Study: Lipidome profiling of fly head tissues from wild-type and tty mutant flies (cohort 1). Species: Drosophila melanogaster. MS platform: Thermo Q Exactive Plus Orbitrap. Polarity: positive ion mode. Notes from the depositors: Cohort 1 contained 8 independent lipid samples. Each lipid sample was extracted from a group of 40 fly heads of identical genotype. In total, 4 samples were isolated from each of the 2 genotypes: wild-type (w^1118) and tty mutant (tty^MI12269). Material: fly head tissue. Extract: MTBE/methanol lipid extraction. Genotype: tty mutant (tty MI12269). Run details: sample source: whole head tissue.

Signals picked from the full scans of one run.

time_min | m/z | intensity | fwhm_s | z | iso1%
11.70 | 608.555 | 5.6e4 | 12 | - | -
11.70 | 450.407 | 5.4e4 | 17 | - | -
11.70 | 453.373 | 4.8e4 | 12 | - | -
11.71 | 496.376 | 4.8e5 | 13 | 1 | 27
11.71 | 311.179 | 3.3e5 | 11 | - | -
11.71 | 372.256 | 1.7e5 | 11 | - | -
11.71 | 561.535 | 1.0e5 | 14 | 1 | 52
11.71 | 824.947 | 7.9e4 | 8 | - | -
11.71 | 423.289 | 4.8e4 | 10 | - | -
11.72 | 752.447 | 4.9e4 | 12 | - | -
11.72 | 853.483 | 3.2e5 | 10 | - | -
11.72 | 621.460 | 1.2e5 | 11 | - | -
11.72 | 629.534 | 6.9e4 | 10 | - | -
11.72 | 875.465 | 5.6e4 | 10 | - | -
11.72 | 423.431 | 5.3e4 | 11 | - | -
11.73 | 783.490 | 3.4e5 | 13 | - | -
11.73 | 798.512 | 3.1e5 | 12 | - | -
11.73 | 831.502 | 3.1e5 | 11 | 1 | 46
11.73 | 825.448 | 2.7e5 | 12 | 1 | 23
11.73 | 546.401 | 1.0e5 | 10 | - | -
11.73 | 436.399 | 9.5e4 | 12 | - | -
11.73 | 620.491 | 5.7e4 | 12 | - | -
11.74 | 354.336 | 1.9e5 | 12 | - | -
11.74 | 776.232 | 5.1e4 | 11 | 1 | 64
11.75 | 393.290 | 4.4e5 | 12 | 1 | 12
11.75 | 379.282 | 5.0e4 | 16 | - | -
11.75 | 430.243 | 5.0e4 | 9 | - | -
11.76 | 571.472 | 3.8e5 | 13 | - | -
11.76 | 422.326 | 1.5e5 | 11 | 1 | 25
11.76 | 706.465 | 1.3e5 | 11 | - | -
11.76 | 337.346 | 8.9e4 | 22 | - | -
11.76 | 805.471 | 6.4e4 | 12 | - | -
11.76 | 774.565 | 5.7e4 | 12 | - | -
11.76 | 384.319 | 5.3e4 | 11 | - | -
11.77 | 521.456 | 4.2e5 | 16 | 1 | 36
11.77 | 418.352 | 1.3e5 | 13 | 1 | 29
11.77 | 450.357 | 1.1e5 | 13 | - | -
11.77 | 363.228 | 7.5e4 | 99 | - | -
11.77 | 508.188 | 5.6e4 | 10 | - | -
11.77 | 363.302 | 5.1e4 | 13 | - | -
11.78 | 559.519 | 4.7e5 | 12 | 1 | 41
11.78 | 778.463 | 2.8e5 | 9 | 1 | 46
11.78 | 750.562 | 2.1e5 | 11 | 1 | 49
11.78 | 810.549 | 9.9e4 | 9 | - | -
11.78 | 604.453 | 6.4e4 | 8 | - | -
11.78 | 464.373 | 4.4e5 | 13 | 1 | 31
11.78 | 324.326 | 3.9e5 | 13 | - | -
11.78 | 423.308 | 7.3e4 | 10 | - | -
11.78 | 707.469 | 7.1e4 | 11 | - | -
11.78 | 344.316 | 5.7e4 | 23 | - | -
11.79 | 430.389 | 1.3e5 | 13 | - | -
11.79 | 429.240 | 1.2e5 | 11 | - | -
11.79 | 783.573 | 7.2e4 | 7 | 1 | 70
11.80 | 420.240 | 5.1e4 | 18 | - | -
11.81 | 589.948 | 5.8e4 | 58 | - | -
11.81 | 693.470 | 4.7e4 | 12 | - | -
11.81 | 596.509 | 4.6e4 | 13 | - | -
11.82 | 402.357 | 2.2e5 | 12 | 1 | 27
11.82 | 383.315 | 1.9e5 | 14 | - | -
11.82 | 603.449 | 1.3e5 | 12 | - | -
11.82 | 460.427 | 1.1e5 | 13 | - | -
11.82 | 379.336 | 7.3e4 | 12 | - | -
11.82 | 783.923 | 6.8e4 | 11 | 2 | 76
11.82 | 715.452 | 5.8e4 | 8 | - | -
11.82 | 596.223 | 5.1e4 | 9 | - | -
11.82 | 381.276 | 4.9e4 | 7 | - | -
11.83 | 473.439 | 4.2e5 | 12 | - | -
11.83 | 549.479 | 1.7e5 | 14 | - | -
11.83 | 760.512 | 1.7e5 | 12 | 1 | 36
11.83 | 851.465 | 1.5e5 | 9 | 1 | 52
11.83 | 710.496 | 1.5e5 | 12 | 1 | 48
11.83 | 409.271 | 1.3e5 | 9 | 1 | 25
11.83 | 419.237 | 1.3e5 | 16 | - | -
11.83 | 445.408 | 1.1e5 | 13 | - | -
11.83 | 397.346 | 9.4e4 | 11 | 1 | 37
11.83 | 374.363 | 8.5e4 | 17 | - | -
11.83 | 704.531 | 8.4e4 | 8 | - | -
11.83 | 389.382 | 6.4e4 | 11 | - | -
11.83 | 307.299 | 5.9e4 | 21 | - | -
11.83 | 360.347 | 5.8e4 | 14 | - | -
11.84 | 845.458 | 7.6e4 | 12 | 1 | 52
11.84 | 763.605 | 5.1e4 | 8 | - | -
11.85 | 343.320 | 8.3e4 | 14 | - | -
11.86 | 901.481 | 2.3e5 | 6 | 1 | 45
11.86 | 809.508 | 1.8e5 | 15 | - | -
11.86 | 431.237 | 1.6e5 | 12 | 1 | 32
11.86 | 788.507 | 1.2e5 | 11 | 1 | 36
11.86 | 447.232 | 1.0e5 | 11 | - | -
11.86 | 325.329 | 8.8e4 | 12 | - | -
11.86 | 474.443 | 7.9e4 | 10 | - | -
11.86 | 896.476 | 7.7e4 | 9 | 1 | 44
11.86 | 628.877 | 6.7e4 | 11 | - | -
11.86 | 882.508 | 6.4e4 | 11 | - | -
11.86 | 574.377 | 5.6e4 | 10 | - | -
11.86 | 765.468 | 4.7e4 | 9 | - | -
11.87 | 465.242 | 9.8e4 | 12 | - | -
11.87 | 418.380 | 5.1e4 | 12 | - | -
11.88 | 810.489 | 5.2e4 | 12 | - | -
11.89 | 547.519 | 4.8e5 | 12 | 1 | 35
11.89 | 444.405 | 3.5e5 | 15 | - | -
